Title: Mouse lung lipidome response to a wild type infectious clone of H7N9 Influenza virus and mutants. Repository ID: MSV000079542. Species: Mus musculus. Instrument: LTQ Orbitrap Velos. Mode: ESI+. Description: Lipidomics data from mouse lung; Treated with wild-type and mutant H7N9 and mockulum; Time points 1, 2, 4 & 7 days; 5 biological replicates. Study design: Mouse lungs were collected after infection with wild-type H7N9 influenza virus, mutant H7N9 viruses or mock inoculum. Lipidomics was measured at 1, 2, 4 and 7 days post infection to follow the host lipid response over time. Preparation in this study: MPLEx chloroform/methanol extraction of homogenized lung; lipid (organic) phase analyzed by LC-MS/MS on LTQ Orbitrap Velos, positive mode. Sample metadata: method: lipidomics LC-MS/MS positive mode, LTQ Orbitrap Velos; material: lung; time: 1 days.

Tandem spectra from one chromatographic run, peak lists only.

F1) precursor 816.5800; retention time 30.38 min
#1 184.0032(18)
#2 532.2603(3)
#3 629.5204(7)
#4 630.6362(7)
#5 631.6187(100)
#6 666.3934(3)
#7 675.5322(10)
#8 676.5217(63)
#9 677.5732(3)
#10 716.5031(40)
#11 757.6459(5)
#12 758.5110(2)
#13 766.5566(4)
#14 780.7036(9)
#15 797.9548(5)
#16 798.6188(87)
#17 799.5815(7)

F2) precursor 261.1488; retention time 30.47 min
#1 108.8622(8)
#2 123.0999(9)
#3 129.1468(17)
#4 137.0730(22)
#5 145.0004(8)
#6 149.1018(9)
#7 155.0023(6)
#8 173.1093(9)
#9 177.1181(21)
#10 187.1553(32)
#11 187.8006(6)
#12 191.0705(21)
#13 202.1041(18)
#14 203.0980(15)
#15 215.0676(19)
#16 216.1642(6)
#17 218.9622(13)
#18 219.8805(9)
#19 226.1099(20)
#20 243.1184(100)
#21 244.1194(47)
#22 252.7461(9)

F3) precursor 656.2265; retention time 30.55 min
#1 206.9839(9)
#2 222.9791(26)
#3 281.0065(4)
#4 297.0380(7)
#5 341.1874(3)
#6 355.0178(36)
#7 371.0370(100)
#8 371.9793(4)
#9 389.1119(3)
#10 429.1038(5)
#11 431.0548(3)
#12 445.1507(45)
#13 521.0291(5)
#14 551.5670(2)
#15 575.5559(4)
#16 592.3496(5)
#17 593.2349(49)
#18 610.7509(2)
#19 611.5192(3)
#20 637.8502(3)
#21 638.5703(7)

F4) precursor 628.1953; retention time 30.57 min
#1 341.2423(100)
#2 342.2808(31)
#3 343.2945(4)
#4 355.3900(4)
#5 371.0666(11)
#6 395.3427(4)
#7 447.4057(4)
#8 453.2121(4)
#9 505.1755(4)
#10 522.8304(5)
#11 529.3665(4)
#12 546.4568(5)
#13 547.5287(6)
#14 564.5231(5)
#15 565.4166(13)
#16 568.4855(8)
#17 582.5012(4)
#18 583.4467(11)
#19 593.2088(7)
#20 609.7552(12)
#21 610.5899(24)
#22 611.4884(14)

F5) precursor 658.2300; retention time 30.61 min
#1 207.1250(10)
#2 208.9949(7)
#3 223.0683(19)
#4 225.0239(10)
#5 355.1193(19)
#6 356.1678(8)
#7 357.0403(28)
#8 371.0520(50)
#9 372.1007(34)
#10 373.0813(100)
#11 445.1631(14)
#12 446.1328(17)
#13 447.0988(58)
#14 459.3010(7)
#15 579.1714(7)
#16 594.0150(8)
#17 595.1600(69)
#18 612.8208(8)
#19 613.5901(15)
#20 639.4833(10)
#21 640.4960(26)
#22 641.4173(35)

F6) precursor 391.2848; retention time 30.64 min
#1 71.0807(11)
#2 113.0843(37)
#3 148.9761(99)
#4 166.9558(20)
#5 232.9998(5)
#6 260.3202(5)
#7 261.0873(29)
#8 279.1151(100)
#9 289.2081(4)
#10 373.3251(3)

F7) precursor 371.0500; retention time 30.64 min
#1 116.9682(15)
#2 159.0151(3)
#3 192.8975(2)
#4 195.0361(100)
#5 268.9501(9)
#6 310.9973(10)
#7 329.0078(11)
#8 353.0441(4)
#9 371.0550(6)

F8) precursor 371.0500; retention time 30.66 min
#1 111.0096(5)
#2 129.0324(21)
#3 147.0357(20)
#4 194.9756(23)
#5 237.2156(2)
#6 241.0563(25)
#7 252.9784(3)
#8 259.1598(80)
#9 268.7738(5)
#10 286.9677(3)
#11 294.9562(12)
#12 311.0317(11)
#13 313.1116(2)
#14 325.2376(4)
#15 326.3617(2)
#16 329.0197(100)
#17 329.9268(3)
#18 353.1368(23)
#19 354.2194(2)
#20 355.0582(31)

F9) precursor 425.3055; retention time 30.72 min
#1 211.0835(2)
#2 245.2231(2)
#3 267.1120(4)
#4 285.2066(3)
#5 301.1888(3)
#6 313.1388(7)
#7 323.1754(5)
#8 325.2157(3)
#9 341.2219(31)
#10 351.1848(2)
#11 368.2877(2)
#12 369.2231(100)
#13 370.2039(5)
#14 384.2574(6)
#15 397.3802(2)
#16 407.3381(15)

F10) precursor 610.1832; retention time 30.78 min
#1 149.0449(16)
#2 167.0554(3)
#3 221.0842(27)
#4 225.0420(2)
#5 239.0949(12)
#6 266.9989(6)
#7 281.0513(16)
#8 285.0098(27)
#9 299.0617(18)
#10 344.9763(4)
#11 355.0699(100)
#12 400.9847(12)
#13 415.0371(9)
#14 418.9956(6)

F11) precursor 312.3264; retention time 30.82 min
#1 151.1264(5)
#2 152.1169(7)
#3 153.9088(6)
#4 165.2055(8)
#5 183.1320(11)
#6 184.1487(8)
#7 199.9977(7)
#8 234.1271(6)
#9 239.1204(9)
#10 249.2227(9)
#11 252.2086(25)
#12 253.2036(9)
#13 254.1986(13)
#14 255.0554(8)
#15 257.2143(7)
#16 267.0688(48)
#17 267.7202(9)
#18 270.1634(6)
#19 276.2939(22)
#20 280.2289(6)
#21 294.1815(100)
#22 295.2838(32)

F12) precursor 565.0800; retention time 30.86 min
#1 253.2133(4)
#2 341.2633(4)
#3 371.0445(100)
#4 371.7337(5)
#5 403.1537(6)
#6 425.3080(4)
#7 427.3968(3)
#8 435.3648(3)
#9 444.4296(4)
#10 453.3969(5)
#11 467.3833(4)
#12 477.0818(16)
#13 502.5283(4)
#14 503.5299(4)
#15 504.5376(3)
#16 505.3854(14)
#17 507.2125(12)
#18 520.2834(7)
#19 529.4626(8)
#20 547.1686(45)
#21 548.2801(10)
#22 549.1255(5)

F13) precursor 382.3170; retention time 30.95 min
#1 103.0755(100)
#2 121.1033(5)
#3 174.8209(4)
#4 323.2265(21)
#5 341.2353(10)

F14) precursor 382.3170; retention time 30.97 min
#1 103.0757(100)
#2 175.0714(57)
#3 193.2321(2)
#4 268.0176(3)
#5 289.2403(2)
#6 319.1573(4)
#7 322.2166(7)
#8 323.2733(9)
#9 324.9563(2)
#10 327.1065(2)
#11 337.1815(27)
#12 339.1264(2)
#13 340.3692(4)
#14 341.2898(3)
#15 346.2953(5)
#16 347.2781(3)
#17 364.2627(40)
#18 365.2782(5)

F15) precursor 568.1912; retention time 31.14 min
#1 163.0376(2)
#2 371.0509(30)
#3 371.7485(2)
#4 481.5500(2)
#5 505.3937(13)
#6 508.2625(5)
#7 517.7660(2)
#8 519.0900(100)
#9 522.3956(3)
#10 523.4932(22)
#11 549.7937(4)
#12 550.4921(11)
#13 551.5289(9)

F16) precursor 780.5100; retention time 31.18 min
#1 183.9731(30)
#2 390.2056(7)
#3 391.3141(7)
#4 392.3596(5)
#5 417.4181(5)
#6 489.5073(5)
#7 507.5461(12)
#8 514.2701(8)
#9 540.3936(3)
#10 563.5243(5)
#11 581.5610(56)
#12 597.6499(4)
#13 639.5485(100)
#14 640.4951(5)
#15 661.5718(6)
#16 679.6252(9)
#17 680.5077(3)
#18 721.5710(21)
#19 737.5135(5)
#20 744.6891(4)
#21 762.5997(70)
#22 763.5355(9)

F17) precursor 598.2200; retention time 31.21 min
#1 357.0585(3)
#2 371.1472(10)
#3 372.0960(8)
#4 373.0973(30)
#5 447.0152(2)
#6 505.1185(6)
#7 520.2206(8)
#8 521.1291(100)
#9 535.1201(3)

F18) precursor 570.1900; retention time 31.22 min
#1 215.1681(2)
#2 371.1860(9)
#3 372.3494(7)
#4 373.1236(27)
#5 385.2495(5)
#6 483.3844(3)
#7 505.1503(3)
#8 507.1364(6)
#9 512.4304(4)
#10 521.2061(100)
#11 522.2388(4)
#12 524.5894(3)
#13 525.5378(8)
#14 535.3366(3)
#15 551.7668(2)
#16 552.5535(17)
#17 553.5273(10)
#18 554.2740(2)

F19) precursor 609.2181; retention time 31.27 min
#1 184.0780(11)
#2 268.2576(16)
#3 355.2624(13)
#4 387.1009(17)
#5 415.3792(11)
#6 448.4946(12)
#7 463.2107(10)
#8 491.4360(11)
#9 505.6729(9)
#10 533.5027(10)
#11 535.3527(14)
#12 545.4844(25)
#13 546.6031(9)
#14 549.4700(20)
#15 551.3859(34)
#16 563.6574(23)
#17 564.6648(24)
#18 575.1176(12)
#19 577.0977(9)
#20 590.6339(49)
#21 591.4631(100)
#22 592.5171(26)

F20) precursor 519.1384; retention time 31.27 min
#1 100.1125(6)
#2 124.9245(5)
#3 149.0450(78)
#4 167.0561(11)
#5 221.0843(15)
#6 223.0621(8)
#7 225.0421(7)
#8 225.1173(6)
#9 267.2483(5)
#10 281.0519(91)
#11 281.1815(5)
#12 299.0621(100)
#13 320.7120(5)
#14 326.9664(9)
#15 341.0197(10)
#16 344.9765(42)
#17 359.0291(14)
#18 368.4533(6)
#19 415.0364(21)
#20 418.2209(9)
#21 460.7962(6)
#22 501.1284(6)

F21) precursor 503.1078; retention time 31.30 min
#1 147.0657(9)
#2 149.0449(100)
#3 167.0553(21)
#4 221.0842(21)
#5 225.0429(2)
#6 239.0948(9)
#7 281.0512(61)
#8 299.0619(76)
#9 326.9654(15)
#10 341.0179(12)
#11 344.9762(45)
#12 359.0286(21)
#13 399.0069(2)
#14 415.0367(38)

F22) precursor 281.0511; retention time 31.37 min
#1 105.0224(6)
#2 111.0693(4)
#3 123.1460(9)
#4 137.1062(5)
#5 141.1866(4)
#6 149.1000(5)
#7 155.0261(4)
#8 165.1120(4)
#9 171.1213(4)
#10 193.1472(3)
#11 197.2234(3)
#12 205.1430(4)
#13 206.1559(4)
#14 207.0368(8)
#15 221.2495(11)
#16 223.0963(7)
#17 225.1869(3)
#18 235.1922(12)
#19 237.2420(3)
#20 245.2843(24)
#21 263.2423(100)
#22 264.2731(11)

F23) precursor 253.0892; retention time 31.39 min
#1 100.1389(6)
#2 125.1236(2)
#3 129.0125(3)
#4 137.1336(6)
#5 141.1736(4)
#6 151.0085(2)
#7 155.0597(6)
#8 169.0214(6)
#9 175.0938(9)
#10 177.1521(4)
#11 189.1103(4)
#12 191.1091(5)
#13 193.1177(12)
#14 195.1040(67)
#15 197.1100(9)
#16 207.1017(13)
#17 210.9654(87)
#18 217.1845(12)
#19 235.1623(100)
#20 236.0741(7)

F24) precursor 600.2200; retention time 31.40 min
#1 372.1242(4)
#2 373.0908(20)
#3 374.1140(12)
#4 375.0937(18)
#5 507.1341(7)
#6 521.1126(3)
#7 522.1884(11)
#8 523.1649(100)
#9 524.1301(2)
#10 537.4490(3)
#11 555.5876(2)
#12 582.5639(3)
#13 583.5312(4)

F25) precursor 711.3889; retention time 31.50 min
#1 323.3572(7)
#2 369.2264(6)
#3 419.2073(23)
#4 455.4663(6)
#5 533.3776(6)
#6 537.2974(8)
#7 579.5496(7)
#8 612.8615(10)
#9 613.5825(8)
#10 623.2777(7)
#11 624.2657(7)
#12 630.6016(7)
#13 635.6703(9)
#14 648.6493(6)
#15 651.5333(12)
#16 653.4106(100)
#17 665.7346(7)
#18 666.7145(18)
#19 667.6647(10)
#20 674.9371(6)
#21 693.5315(41)
#22 694.6006(21)

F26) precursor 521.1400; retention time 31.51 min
#1 281.0009(25)
#2 282.0119(13)
#3 282.9815(31)
#4 502.4168(10)
#5 503.4500(9)
#6 505.0704(100)

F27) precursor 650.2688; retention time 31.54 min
#1 184.0374(20)
#2 305.9673(20)
#3 351.1191(15)
#4 371.1856(12)
#5 439.3770(13)
#6 465.3861(28)
#7 519.3373(22)
#8 524.3372(14)
#9 562.4644(19)
#10 569.4918(17)
#11 574.6392(13)
#12 576.3689(14)
#13 587.4480(42)
#14 589.6841(17)
#15 590.4520(15)
#16 592.4894(22)
#17 604.6868(12)
#18 605.5264(60)
#19 618.6320(19)
#20 631.6007(16)
#21 632.4312(100)
#22 633.4280(16)

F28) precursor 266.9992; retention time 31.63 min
#1 111.1470(2)
#2 123.1099(7)
#3 127.1456(6)
#4 135.0544(4)
#5 151.1893(5)
#6 155.1008(6)
#7 161.1944(5)
#8 167.1912(2)
#9 169.1671(15)
#10 179.1144(6)
#11 185.0665(3)
#12 187.1308(4)
#13 207.2007(9)
#14 209.1422(8)
#15 211.2104(26)
#16 221.2419(9)
#17 225.1998(4)
#18 231.2493(18)
#19 232.2864(5)
#20 239.2268(5)
#21 249.2696(100)
#22 250.0441(8)

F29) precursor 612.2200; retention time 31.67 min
#1 149.0449(28)
#2 151.0433(7)
#3 221.0843(38)
#4 222.0854(10)
#5 223.0806(18)
#6 239.0948(13)
#7 240.0931(8)
#8 266.9948(7)
#9 281.0511(15)
#10 283.0480(14)
#11 285.0095(23)
#12 286.0080(8)
#13 287.0068(29)
#14 299.0618(15)
#15 301.0605(16)
#16 355.0696(76)
#17 356.0714(41)
#18 357.0683(100)
#19 402.9839(14)
#20 417.0357(12)
#21 420.9933(11)
#22 525.1906(5)

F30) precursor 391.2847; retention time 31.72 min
#1 113.0770(30)
#2 141.1243(2)
#3 148.9932(100)
#4 167.0155(20)
#5 233.1668(2)
#6 261.1176(20)
#7 275.1379(3)
#8 279.1489(93)
#9 279.7910(6)
#10 373.2875(7)

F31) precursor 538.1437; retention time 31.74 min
#1 280.9943(6)
#2 282.0569(4)
#3 283.0176(10)
#4 475.4167(3)
#5 478.0499(2)
#6 493.4507(6)
#7 505.0293(32)
#8 519.4801(3)
#9 520.4938(15)
#10 521.1423(100)
#11 522.1154(2)

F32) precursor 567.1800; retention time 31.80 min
#1 184.0750(12)
#2 222.8773(13)
#3 281.0419(13)
#4 283.3152(10)
#5 297.1026(8)
#6 297.9808(14)
#7 298.9472(19)
#8 300.1098(18)
#9 393.1891(11)
#10 436.4441(6)
#11 451.1827(6)
#12 503.5573(14)
#13 504.3204(13)
#14 509.1136(13)
#15 521.3575(60)
#16 522.1553(100)
#17 523.1363(10)
#18 525.1974(7)
#19 548.4742(55)
#20 549.3480(77)
#21 551.0589(7)
#22 558.3060(8)

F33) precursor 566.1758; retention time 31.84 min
#1 184.1140(4)
#2 222.2455(2)
#3 222.9722(10)
#4 280.9928(13)
#5 297.0255(7)
#6 299.0110(25)
#7 371.0529(10)
#8 372.0805(10)
#9 392.0445(3)
#10 453.2607(3)
#11 465.4207(3)
#12 468.6876(2)
#13 479.2830(3)
#14 495.3611(3)
#15 503.2868(10)
#16 506.2404(5)
#17 518.1825(2)
#18 521.0566(100)
#19 521.7200(6)
#20 547.4503(8)
#21 548.3914(32)
#22 549.9462(4)

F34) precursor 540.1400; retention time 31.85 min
#1 123.0731(3)
#2 203.1947(3)
#3 223.0215(2)
#4 283.2674(3)
#5 300.9965(3)
#6 339.2850(3)
#7 352.2787(4)
#8 399.3213(3)
#9 441.3909(6)
#10 459.3951(5)
#11 477.4037(28)
#12 478.4100(4)
#13 480.2040(2)
#14 482.3050(7)
#15 494.7610(6)
#16 495.5620(13)
#17 505.1877(5)
#18 507.1617(24)
#19 521.4971(10)
#20 522.3907(29)
#21 523.1909(100)
#22 531.5381(3)

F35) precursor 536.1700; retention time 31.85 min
#1 147.0656(5)
#2 149.0450(52)
#3 167.0554(10)
#4 221.0843(13)
#5 223.0636(10)
#6 225.0434(3)
#7 239.0953(6)
#8 281.0514(87)
#9 297.0833(2)
#10 299.0620(100)
#11 326.9655(5)
#12 341.0179(11)
#13 344.9767(17)
#14 355.0706(2)
#15 359.0290(16)
#16 415.0369(63)
#17 503.1066(9)

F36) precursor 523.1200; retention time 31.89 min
#1 184.1288(10)
#2 223.0437(30)
#3 224.1154(12)
#4 225.1403(15)
#5 281.1284(45)
#6 282.0225(28)
#7 283.0600(79)
#8 285.1181(8)
#9 297.1306(18)
#10 298.8960(47)
#11 301.0793(18)
#12 459.4821(15)
#13 460.4307(18)
#14 462.3703(13)
#15 463.3463(12)
#16 464.6687(8)
#17 477.5233(25)
#18 478.5316(16)
#19 504.3868(39)
#20 505.3036(100)
#21 506.2516(10)
#22 507.1742(20)

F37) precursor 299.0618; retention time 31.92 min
#1 96.0332(61)
#2 109.1017(77)
#3 111.0438(88)
#4 199.0724(96)
#5 211.0577(95)
#6 216.1365(60)
#7 224.7753(54)
#8 237.1369(54)
#9 241.2865(64)
#10 249.0394(100)
#11 263.0516(68)
#12 281.1864(71)

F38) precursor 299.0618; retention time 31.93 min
#1 165.0918(4)
#2 198.0326(6)
#3 199.0142(33)
#4 211.1147(15)
#5 217.0316(4)
#6 220.9590(9)
#7 225.0177(5)
#8 233.1243(4)
#9 239.0978(24)
#10 240.1162(7)
#11 241.0657(6)
#12 253.1462(17)
#13 254.2288(9)
#14 257.0152(19)
#15 257.9297(10)
#16 263.1074(14)
#17 264.1373(6)
#18 267.2814(8)
#19 271.1483(5)
#20 281.1430(100)
#21 282.1818(9)
#22 283.0381(26)

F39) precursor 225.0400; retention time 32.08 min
#1 83.0714(3)
#2 97.0903(4)
#3 121.1469(2)
#4 137.1380(7)
#5 141.0699(4)
#6 151.1765(7)
#7 165.1276(7)
#8 167.1065(2)
#9 179.2105(18)
#10 183.0380(21)
#11 197.2176(2)
#12 207.1708(54)
#13 208.1475(4)
#14 209.0418(100)

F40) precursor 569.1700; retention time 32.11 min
#1 281.1017(14)
#2 283.2325(6)
#3 295.2257(8)
#4 299.3088(10)
#5 307.1329(9)
#6 341.2893(8)
#7 419.3342(6)
#8 435.4892(7)
#9 460.0953(6)
#10 464.9713(10)
#11 471.3498(7)
#12 504.1879(6)
#13 505.6886(18)
#14 506.4495(28)
#15 509.4547(12)
#16 520.2587(61)
#17 523.3184(27)
#18 524.2090(100)
#19 524.9661(7)
#20 551.2186(60)
#21 552.4707(11)
#22 553.1673(7)

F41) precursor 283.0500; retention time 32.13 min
#1 123.1057(8)
#2 135.1653(3)
#3 139.1311(2)
#4 141.0724(3)
#5 167.1624(3)
#6 169.1571(2)
#7 184.9436(4)
#8 197.1816(3)
#9 209.2438(3)
#10 213.1310(3)
#11 219.2561(4)
#12 223.2167(6)
#13 225.2833(10)
#14 227.1334(6)
#15 237.2533(5)
#16 241.2106(5)
#17 242.0216(3)
#18 247.2746(25)
#19 264.2972(3)
#20 265.1888(100)
#21 266.2115(14)
#22 267.0694(25)

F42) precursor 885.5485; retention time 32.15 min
#1 141.8631(6)
#2 154.0059(7)
#3 184.0734(73)
#4 185.0779(9)
#5 227.2001(22)
#6 228.2028(8)
#7 243.2124(7)
#8 285.2213(24)
#9 301.0594(7)
#10 323.2258(7)
#11 341.2471(44)
#12 341.3054(41)
#13 413.0369(6)
#14 450.4671(7)
#15 514.2372(11)
#16 607.5540(7)
#17 625.5087(10)
#18 754.4928(7)
#19 798.5106(100)
#20 876.0422(6)

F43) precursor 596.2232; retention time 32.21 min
#1 281.0323(3)
#2 296.9691(4)
#3 355.1229(3)
#4 371.0660(44)
#5 455.3948(3)
#6 479.4522(3)
#7 489.1662(4)
#8 491.2628(4)
#9 503.1456(8)
#10 505.7167(2)
#11 515.5295(6)
#12 519.0986(100)
#13 520.2227(4)
#14 521.3857(3)
#15 533.4814(19)
#16 535.7737(2)
#17 538.3840(5)
#18 550.5718(3)
#19 551.4332(17)
#20 577.6808(5)
#21 578.5213(9)
#22 579.4910(28)

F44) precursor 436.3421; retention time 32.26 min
#1 98.9843(32)
#2 100.1124(100)
#3 144.0539(5)
#4 149.0234(59)
#5 153.9369(4)
#6 173.0873(5)
#7 184.0740(8)
#8 250.9892(5)
#9 251.0453(6)
#10 365.0391(5)
#11 378.9139(5)

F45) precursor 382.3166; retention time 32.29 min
#1 103.0359(100)
#2 175.0814(45)
#3 220.1372(3)
#4 284.1917(3)
#5 308.1963(2)
#6 319.0760(4)
#7 321.8212(6)
#8 324.1459(3)
#9 325.0786(3)
#10 327.0394(3)
#11 336.2281(4)
#12 337.2539(21)
#13 347.2273(2)
#14 364.3555(23)
#15 365.2609(6)

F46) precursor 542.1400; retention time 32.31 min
#1 153.0753(5)
#2 215.2396(6)
#3 278.0268(6)
#4 283.3041(15)
#5 433.5066(5)
#6 435.0508(6)
#7 437.2610(10)
#8 442.3596(5)
#9 461.4011(9)
#10 463.5565(6)
#11 465.3618(6)
#12 468.3251(5)
#13 479.4187(50)
#14 484.4216(9)
#15 486.3393(6)
#16 495.3951(23)
#17 497.3983(35)
#18 507.4110(45)
#19 515.0860(6)
#20 523.6427(19)
#21 524.5281(73)
#22 525.3221(100)

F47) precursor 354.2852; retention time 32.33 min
#1 103.0540(100)
#2 175.0494(81)
#3 267.0530(13)
#4 309.1794(6)
#5 336.3546(11)
#6 337.2113(39)

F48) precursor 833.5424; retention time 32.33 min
#1 102.0540(4)
#2 149.0447(13)
#3 166.0554(4)
#4 184.0731(100)
#5 185.0766(13)
#6 207.9981(4)
#7 219.1746(12)
#8 221.0840(10)
#9 239.0925(4)
#10 272.3148(4)
#11 281.0518(9)
#12 285.0084(6)
#13 287.0067(4)
#14 299.0623(8)
#15 305.6656(4)
#16 341.3076(5)
#17 355.0682(25)
#18 356.0708(21)
#19 537.5260(4)
#20 668.4886(4)
#21 745.0124(4)
#22 746.4791(32)

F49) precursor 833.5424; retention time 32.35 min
#1 208.0427(6)
#2 281.0498(7)
#3 355.0393(24)
#4 356.0844(18)
#5 357.1187(6)
#6 429.2132(5)
#7 503.2669(5)
#8 627.6345(8)
#9 648.5861(32)
#10 649.5372(34)
#11 683.6265(12)
#12 736.5731(9)
#13 746.5699(17)
#14 747.5759(100)
#15 770.6760(5)
#16 773.6331(6)
#17 774.6687(8)
#18 775.6777(5)
#19 783.5645(9)
#20 815.6179(29)
#21 816.5480(7)
#22 833.5447(12)

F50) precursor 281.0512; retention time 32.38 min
#1 97.1047(2)
#2 111.1246(3)
#3 123.0583(4)
#4 167.1537(6)
#5 189.1068(4)
#6 197.1345(3)
#7 206.1263(2)
#8 207.1125(10)
#9 221.1220(13)
#10 223.0466(11)
#11 223.9805(3)
#12 235.2013(8)
#13 237.1594(7)
#14 239.2783(3)
#15 245.2323(17)
#16 247.2115(2)
#17 249.1579(3)
#18 253.3108(5)
#19 263.2135(100)
#20 264.2683(4)
#21 265.0125(3)
#22 279.1016(4)

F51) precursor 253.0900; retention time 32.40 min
#1 59.0798(47)
#2 123.0829(9)
#3 137.1493(3)
#4 139.0592(3)
#5 151.0481(6)
#6 153.1877(3)
#7 163.1386(3)
#8 168.9714(6)
#9 176.8888(4)
#10 179.2049(6)
#11 183.0744(6)
#12 193.1041(19)
#13 194.9649(94)
#14 195.9438(4)
#15 197.0572(15)
#16 207.1861(9)
#17 209.0158(6)
#18 211.0607(96)
#19 217.2095(19)
#20 225.0878(5)
#21 235.1545(100)
#22 236.2241(7)

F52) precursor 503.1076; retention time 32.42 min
#1 147.0657(12)
#2 149.0448(100)
#3 167.0553(22)
#4 221.0843(20)
#5 236.0893(2)
#6 239.0957(10)
#7 281.0511(84)
#8 299.0618(92)
#9 326.9662(15)
#10 341.0182(16)
#11 344.9764(42)
#12 359.0287(19)
#13 399.0108(2)
#14 415.0364(43)

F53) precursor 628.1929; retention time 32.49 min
#1 185.1458(3)
#2 269.2696(4)
#3 341.2285(100)
#4 342.2514(29)
#5 343.2495(7)
#6 371.1030(4)
#7 415.2051(3)
#8 441.0455(2)
#9 489.0719(7)
#10 505.1154(9)
#11 530.5576(3)
#12 547.4219(3)
#13 565.3768(8)
#14 570.6982(3)
#15 582.4773(3)
#16 583.4813(5)
#17 586.8379(3)
#18 592.4099(3)
#19 593.3245(3)
#20 609.5427(7)
#21 610.4628(13)
#22 611.4548(11)

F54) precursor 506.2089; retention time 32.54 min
#1 155.1415(19)
#2 281.0632(19)
#3 282.0570(26)
#4 282.9828(38)
#5 284.0461(20)
#6 297.1119(10)
#7 341.3121(15)
#8 342.3181(8)
#9 371.0273(61)
#10 372.2227(7)
#11 393.2800(6)
#12 417.1474(6)
#13 418.1294(12)
#14 443.3061(23)
#15 446.3570(8)
#16 448.3687(9)
#17 460.7247(27)
#18 461.3602(100)
#19 487.3452(25)
#20 488.3168(44)
#21 489.4259(31)
#22 490.0995(77)

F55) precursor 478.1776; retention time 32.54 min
#1 97.0650(85)
#2 99.0447(78)
#3 100.1122(100)
#4 109.1017(61)
#5 123.0800(90)
#6 124.8645(40)
#7 135.0388(43)
#8 165.8580(46)
#9 181.9672(40)
#10 288.1836(55)
#11 360.8350(44)
#12 395.7623(52)
#13 466.5460(55)

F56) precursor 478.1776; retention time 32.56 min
#1 123.0426(7)
#2 141.0706(9)
#3 165.1702(7)
#4 169.1538(6)
#5 171.0548(7)
#6 237.0135(71)
#7 273.0665(7)
#8 341.2797(13)
#9 357.0033(9)
#10 371.0685(50)
#11 381.2051(8)
#12 383.2470(9)
#13 385.2045(6)
#14 397.2654(9)
#15 415.3275(21)
#16 429.1899(18)
#17 433.2685(100)
#18 442.2351(7)
#19 443.3427(8)
#20 459.6934(25)
#21 460.4340(67)
#22 461.2558(26)

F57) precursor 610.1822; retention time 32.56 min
#1 149.0448(17)
#2 167.0551(3)
#3 221.0842(27)
#4 239.0949(13)
#5 266.9981(5)
#6 281.0511(15)
#7 285.0097(32)
#8 299.0617(18)
#9 344.9757(4)
#10 355.0698(100)
#11 400.9846(13)
#12 415.0367(10)
#13 418.9960(5)
#14 489.0554(2)

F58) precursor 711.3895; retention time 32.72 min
#1 341.3009(4)
#2 431.2526(3)
#3 461.3314(3)
#4 537.0518(3)
#5 553.5846(3)
#6 579.5321(3)
#7 580.4760(3)
#8 587.5789(19)
#9 613.6260(7)
#10 623.3890(3)
#11 626.5520(7)
#12 637.4812(4)
#13 648.5995(6)
#14 651.4396(3)
#15 653.2933(100)
#16 654.2455(6)
#17 666.4684(10)
#18 667.5884(2)
#19 675.5715(4)
#20 677.4133(4)
#21 693.5540(19)
#22 694.8220(5)

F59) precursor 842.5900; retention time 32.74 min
#1 183.9912(6)
#2 505.1814(3)
#3 506.3258(2)
#4 655.5847(9)
#5 656.7289(11)
#6 657.6229(100)
#7 658.6262(3)
#8 662.4325(5)
#9 670.6221(4)
#10 701.5984(6)
#11 702.5732(18)
#12 742.5732(10)
#13 757.7324(2)
#14 774.6594(3)
#15 783.5492(8)
#16 784.6229(3)
#17 792.5636(4)
#18 806.6086(5)
#19 810.6837(2)
#20 823.7665(3)
#21 824.6215(92)
#22 825.5751(8)

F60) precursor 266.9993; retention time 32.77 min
#1 111.1237(6)
#2 123.1383(13)
#3 125.1449(5)
#4 143.1230(5)
#5 147.1623(7)
#6 151.1239(4)
#7 153.1891(6)
#8 155.1525(5)
#9 169.0582(17)
#10 179.1633(5)
#11 195.2093(6)
#12 203.1423(7)
#13 207.2007(22)
#14 209.1535(15)
#15 211.0914(31)
#16 221.2625(21)
#17 225.1258(5)
#18 231.2444(24)
#19 239.1918(12)
#20 248.2143(13)
#21 249.1927(100)
#22 250.1086(11)
